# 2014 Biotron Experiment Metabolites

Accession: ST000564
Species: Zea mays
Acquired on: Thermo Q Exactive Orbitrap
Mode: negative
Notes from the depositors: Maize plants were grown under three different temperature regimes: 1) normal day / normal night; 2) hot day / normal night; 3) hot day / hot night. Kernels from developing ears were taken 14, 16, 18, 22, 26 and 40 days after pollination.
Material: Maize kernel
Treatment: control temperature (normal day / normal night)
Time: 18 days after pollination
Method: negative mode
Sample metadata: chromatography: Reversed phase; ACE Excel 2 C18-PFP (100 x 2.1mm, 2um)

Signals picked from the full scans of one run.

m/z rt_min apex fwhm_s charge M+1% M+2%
425.1057 14.31 3.3e5 5 1 29 10
96.9597 14.31 9.9e4 3 - - -
409.2357 14.31 8.2e4 12 - - -
347.0588 14.31 5.3e4 5 1 21 -
407.1874 14.31 5.0e4 17 - - -
112.9545 14.33 3.8e4 7 - - -
113.0179 14.34 4.1e4 5 - - -
975.5838 14.35 1.3e5 39 - - -
340.2028 14.35 1.0e5 20 - - -
977.5819 14.36 4.8e4 39 - - -
265.1266 14.36 2.3e5 5 1 17 5
113.0166 14.37 4.3e4 4 - - -
140.9861 14.38 1.5e5 3 - - -
299.2589 14.39 1.2e5 9 - - -
112.9725 14.39 5.5e4 5 - - -
989.6198 14.40 4.3e4 31 - - -
358.1661 14.40 3.4e4 4 1 15 -
140.9861 14.40 1.5e5 3 - - -
760.5587 14.41 7.0e4 29 - - -
96.9597 14.43 9.3e4 17 - - -
239.0674 14.43 1.8e5 5 1 12 -
381.2312 14.44 4.1e5 5 1 17 4
449.2194 14.44 3.3e4 5 - - -
761.5613 14.45 3.4e4 26 - - -
307.1950 14.45 3.2e5 6 1 16 -
267.1962 14.46 9.3e4 5 - - -
113.0174 14.48 4.1e4 4 - - -
939.6083 14.49 3.4e4 10 - - -
976.5848 14.49 5.9e4 34 - - -
87.0082 14.50 1.6e5 31 - - -
387.1142 14.51 1.3e5 265 - - -
101.0240 14.51 7.8e4 6 - - -
425.2575 14.52 2.4e5 5 1 21 5
113.0166 14.52 3.8e4 2 - - -
988.6177 14.54 1.8e5 34 - - -
469.2831 14.55 1.1e5 4 1 24 -
513.3107 14.56 5.6e4 5 1 29 -
112.9724 14.57 5.7e4 2 - - -
113.0175 14.58 4.1e4 7 - - -
860.6457 14.58 3.8e4 70 - - -
101.0240 14.59 8.6e4 12 - - -
290.9382 14.61 4.2e4 5 - - -
112.9535 14.61 4.1e4 9 - - -
341.1088 14.61 3.6e4 102 - - -
140.9861 14.61 1.6e5 6 - - -
286.9438 14.61 1.4e5 5 1 12 93
257.2124 14.62 5.4e4 6 - - -
269.2119 14.64 9.9e4 6 1 23 -
144.9771 14.64 4.5e4 2 - - -
465.3067 14.65 3.5e4 6 1 32 -
271.2275 14.65 3.5e4 6 - - -
140.9861 14.65 1.6e5 2 - - -
113.0173 14.65 4.3e4 2 - - -
96.9597 14.67 9.0e4 142 - - -
480.3095 14.67 5.5e4 5 - - -
255.1966 14.69 3.9e4 5 - - -
253.1267 14.69 1.7e5 7 1 19 -
140.9861 14.69 1.6e5 4 - - -
447.2518 14.71 3.8e4 27 - - -
142.9817 14.72 1.2e5 16 - - -
277.1440 14.72 4.7e4 6 1 21 -
363.2148 14.72 6.7e4 6 1 28 -
445.2987 14.74 8.0e4 15 - - -
369.2200 14.74 7.5e4 26 - - -
341.2333 14.74 4.2e4 6 - - -
100.9607 14.75 8.6e4 15 - - -
112.9723 14.75 8.3e4 6 - - -
281.2119 14.75 3.3e4 7 - - -
142.9816 14.75 1.2e5 5 - - -
101.0240 14.80 8.8e4 4 - - -
308.2228 14.81 4.9e4 5 1 28 -
351.2211 14.83 2.0e5 5 1 21 7
181.0714 14.85 2.0e5 390 - - -
965.6322 14.85 5.8e4 33 - - -
112.9724 14.87 5.8e4 6 - - -
473.0336 14.87 3.3e4 6 - - -
142.9817 14.88 1.4e5 7 - - -
363.2142 14.88 5.5e4 6 - - -
113.0177 14.88 4.2e4 17 - - -
644.9611 14.90 7.9e4 19 - - -
963.6280 14.91 2.4e5 43 - - -
767.5306 14.91 8.4e4 42 1 54 -
333.2195 14.91 8.2e4 12 1 18 -
101.0240 14.91 8.6e4 12 - - -
269.2119 14.93 1.9e5 6 1 19 -
964.6290 14.93 1.3e5 42 - - -
337.1989 14.93 3.5e4 5 - - -
112.9544 14.94 4.1e4 11 - - -
969.4926 14.96 1.2e5 147 - - -
395.2461 14.96 1.0e5 5 1 23 -
345.1861 14.96 4.3e4 4 - - -
87.0082 14.96 1.4e5 4 - - -
140.9861 14.97 1.8e5 16 - - -
479.0811 14.97 1.1e5 6 1 31 -
860.5362 14.97 9.0e4 85 - - -
903.5145 14.97 6.9e4 96 - - -
165.0405 14.97 4.0e4 13 - - -
239.0597 14.98 9.2e4 6 - - -
815.6076 14.98 9.0e4 45 - - -
321.2104 14.99 3.7e5 6 1 18 -
